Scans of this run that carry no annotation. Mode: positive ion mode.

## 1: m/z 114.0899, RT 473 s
(113.514,24%); (113.963,8%); (114.030,25%); (114.093,100%); (114.301,3%)

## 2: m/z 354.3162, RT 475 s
(75.026,5%); (77.004,4%); (95.016,4%); (97.099,4%); (101.058,5%); (107.054,5%); (113.079,13%); (115.075,5%); (125.074,5%); (151.098,5%); (261.219,5%); (267.143,4%); (295.276,4%); (311.278,4%); (313.295,23%); (331.303,74%); (332.307,18%); (354.320,100%)

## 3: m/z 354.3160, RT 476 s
(95.013,7%); (97.043,8%); (113.075,5%); (131.083,5%); (132.088,6%); (145.101,11%); (147.087,7%); (228.127,5%); (241.207,6%); (241.994,5%); (251.278,5%); (271.268,8%); (313.291,14%); (331.305,100%); (331.382,6%); (332.310,24%); (349.316,13%); (354.318,95%)

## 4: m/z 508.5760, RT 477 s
(172.135,13%); (231.990,14%); (242.933,10%); (349.266,9%); (374.163,7%); (451.818,4%); (466.210,11%); (506.346,6%); (508.580,100%)

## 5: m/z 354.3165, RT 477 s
(99.070,5%); (103.079,4%); (111.064,5%); (113.077,7%); (123.117,3%); (131.090,7%); (147.083,4%); (240.214,3%); (301.253,4%); (313.139,5%); (313.302,10%); (314.287,4%); (331.305,84%); (331.350,8%); (332.309,14%); (337.309,5%); (349.316,5%); (354.319,100%)

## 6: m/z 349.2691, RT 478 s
(195.132,21%); (209.101,24%); (247.141,20%); (278.026,22%); (329.280,10%); (347.310,13%); (349.274,100%)

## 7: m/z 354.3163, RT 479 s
(77.005,4%); (79.018,5%); (99.062,7%); (100.063,4%); (131.094,10%); (153.161,4%); (156.145,4%); (201.188,4%); (247.208,4%); (295.285,9%); (311.234,4%); (313.294,31%); (314.298,5%); (331.302,62%); (332.307,26%); (333.300,7%); (336.311,4%); (354.318,100%)

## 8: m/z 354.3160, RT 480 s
(95.017,6%); (113.079,6%); (117.072,7%); (118.071,5%); (129.072,4%); (131.095,4%); (142.110,4%); (191.146,4%); (217.086,6%); (241.205,4%); (295.288,10%); (313.292,20%); (331.301,69%); (331.351,4%); (332.301,13%); (333.300,5%); (349.314,8%); (354.318,100%)

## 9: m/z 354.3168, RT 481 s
(99.062,10%); (100.065,4%); (101.041,9%); (113.080,7%); (127.095,5%); (131.091,7%); (135.082,7%); (147.082,9%); (217.189,4%); (289.266,4%); (303.267,4%); (313.292,18%); (314.296,9%); (331.305,81%); (332.268,4%); (332.307,21%); (333.303,5%); (354.318,100%)

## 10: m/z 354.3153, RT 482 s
(77.011,5%); (97.047,4%); (99.063,6%); (102.045,5%); (111.079,4%); (113.078,13%); (117.074,10%); (127.095,7%); (145.099,5%); (147.081,4%); (226.018,4%); (313.291,16%); (331.301,78%); (332.304,17%); (333.327,4%); (336.300,6%); (349.314,4%); (354.316,100%)

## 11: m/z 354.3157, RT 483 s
(95.016,5%); (97.047,8%); (99.066,7%); (100.062,7%); (103.059,6%); (131.092,8%); (143.091,7%); (147.118,5%); (161.118,5%); (295.281,10%); (313.292,31%); (314.294,6%); (331.304,90%); (332.309,21%); (333.342,6%); (349.318,6%); (350.311,5%); (354.318,100%)

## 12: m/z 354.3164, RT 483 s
(89.044,5%); (99.063,17%); (101.040,6%); (113.080,4%); (114.081,5%); (117.075,8%); (118.031,4%); (131.088,12%); (147.084,6%); (262.226,4%); (272.880,4%); (295.287,5%); (298.243,4%); (313.295,21%); (314.293,10%); (331.304,94%); (332.307,32%); (354.318,100%)

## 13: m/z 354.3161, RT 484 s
(99.071,6%); (113.075,9%); (125.149,4%); (131.089,8%); (133.107,4%); (147.083,9%); (157.106,6%); (161.138,4%); (313.293,23%); (314.297,8%); (331.094,5%); (331.302,90%); (332.300,12%); (332.320,11%); (333.307,8%); (349.397,3%); (352.354,3%); (354.319,100%)

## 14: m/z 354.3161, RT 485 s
(101.044,17%); (113.081,9%); (117.073,7%); (132.088,6%); (134.064,5%); (144.109,5%); (147.085,5%); (161.099,5%); (163.110,6%); (295.280,4%); (313.291,16%); (315.203,6%); (331.302,100%); (332.303,11%); (333.307,5%); (333.820,5%); (349.298,5%); (354.317,90%)

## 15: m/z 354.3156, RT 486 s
(97.101,3%); (99.061,8%); (101.042,5%); (113.078,4%); (115.053,3%); (117.074,4%); (117.093,3%); (147.081,5%); (149.095,4%); (155.179,3%); (189.131,3%); (295.285,7%); (313.298,9%); (331.306,73%); (332.308,11%); (333.295,4%); (349.315,3%); (354.320,100%)

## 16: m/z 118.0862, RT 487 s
(117.973,10%); (118.084,100%)

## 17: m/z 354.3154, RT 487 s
(89.042,8%); (95.014,5%); (99.065,8%); (101.043,11%); (111.121,5%); (113.078,6%); (117.074,9%); (131.089,9%); (147.086,10%); (155.125,4%); (175.111,4%); (228.165,5%); (288.861,4%); (296.285,5%); (313.295,25%); (314.293,6%); (331.305,100%); (332.307,23%)

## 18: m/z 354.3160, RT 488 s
(83.097,4%); (86.054,4%); (97.046,4%); (99.065,15%); (111.120,3%); (113.077,8%); (117.074,7%); (121.071,5%); (141.163,3%); (147.088,4%); (149.106,6%); (163.116,4%); (295.280,6%); (313.294,13%); (331.302,60%); (332.305,11%); (349.308,4%); (354.316,100%)

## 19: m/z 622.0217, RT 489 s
(192.909,9%); (227.922,7%); (246.025,10%); (248.917,9%); (255.004,13%); (284.825,15%); (287.926,10%); (335.258,10%); (352.951,7%); (417.922,7%); (458.985,7%); (514.961,8%); (540.002,8%); (564.878,11%); (605.623,14%); (606.609,7%); (620.471,9%); (622.031,100%)

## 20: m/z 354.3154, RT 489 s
(99.062,7%); (100.059,3%); (101.042,6%); (111.063,4%); (113.075,6%); (115.054,4%); (117.073,3%); (131.084,3%); (140.094,4%); (141.160,3%); (147.080,8%); (229.194,3%); (313.291,15%); (314.294,6%); (331.304,70%); (332.306,25%); (333.306,5%); (354.319,100%)

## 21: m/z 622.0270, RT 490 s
(102.072,38%); (163.070,17%); (228.113,32%); (287.951,22%); (300.792,17%); (304.982,18%); (309.270,21%); (331.971,24%); (349.976,28%); (351.961,21%); (394.746,30%); (396.942,18%); (413.968,27%); (477.985,19%); (492.021,20%); (557.694,17%); (558.025,16%); (622.030,100%)

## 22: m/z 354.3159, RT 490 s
(95.085,4%); (99.065,10%); (113.079,12%); (131.090,7%); (145.109,6%); (231.188,4%); (239.211,5%); (256.278,4%); (295.290,7%); (313.295,21%); (314.291,7%); (331.257,5%); (331.303,100%); (332.308,4%); (333.327,4%); (336.307,8%); (349.315,6%); (354.319,74%)

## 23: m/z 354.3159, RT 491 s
(89.041,5%); (99.063,12%); (100.065,3%); (113.082,6%); (131.093,6%); (145.104,6%); (147.087,4%); (153.164,5%); (163.109,3%); (227.215,5%); (296.292,4%); (311.279,3%); (313.291,8%); (314.299,6%); (331.303,74%); (332.313,4%); (350.321,3%); (354.319,100%)

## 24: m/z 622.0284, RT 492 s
(182.966,9%); (227.924,8%); (270.912,10%); (274.923,11%); (356.983,12%); (381.318,10%); (382.012,11%); (389.198,13%); (393.982,8%); (415.951,7%); (449.399,11%); (534.717,11%); (540.008,8%); (563.734,10%); (564.754,9%); (618.470,8%); (619.436,9%); (622.032,100%)

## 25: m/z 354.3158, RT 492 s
(101.040,4%); (101.063,4%); (117.074,5%); (118.072,5%); (121.069,5%); (131.090,13%); (139.072,3%); (149.100,4%); (229.192,3%); (308.098,4%); (308.278,3%); (313.288,14%); (314.299,6%); (331.303,76%); (332.305,29%); (333.331,5%); (336.307,3%); (354.319,100%)

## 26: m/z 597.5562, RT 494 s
(124.092,48%); (133.090,56%); (228.118,46%); (331.208,86%); (331.292,53%); (337.925,48%); (357.055,38%); (460.910,67%); (469.295,62%); (511.287,9%); (528.098,55%); (528.245,26%); (564.859,39%); (572.802,34%); (595.407,100%); (595.546,45%)

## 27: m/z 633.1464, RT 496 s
(145.087,4%); (223.066,8%); (227.041,4%); (228.120,4%); (241.067,5%); (243.138,5%); (300.180,6%); (355.076,6%); (359.078,4%); (371.096,5%); (373.091,8%); (374.104,4%); (411.023,5%); (455.312,4%); (475.190,5%); (508.857,4%); (564.789,4%); (633.150,100%)

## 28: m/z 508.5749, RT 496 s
(173.091,22%); (198.861,15%); (202.939,12%); (280.067,9%); (292.783,12%); (301.797,11%); (303.841,15%); (385.101,12%); (395.892,5%); (427.012,12%); (430.234,16%); (462.924,12%); (463.768,12%); (464.957,12%); (486.860,13%); (487.236,5%); (488.325,7%); (508.576,100%)

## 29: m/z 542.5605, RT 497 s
(178.115,97%); (198.856,91%); (256.832,100%); (288.271,60%); (298.351,87%); (366.864,76%); (506.099,83%); (521.210,56%); (540.440,47%); (540.486,83%)

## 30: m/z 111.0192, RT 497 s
(88.004,87%); (99.012,93%); (111.021,100%)

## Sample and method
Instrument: maXis
Sample: run type: blank
Project: skin swabs
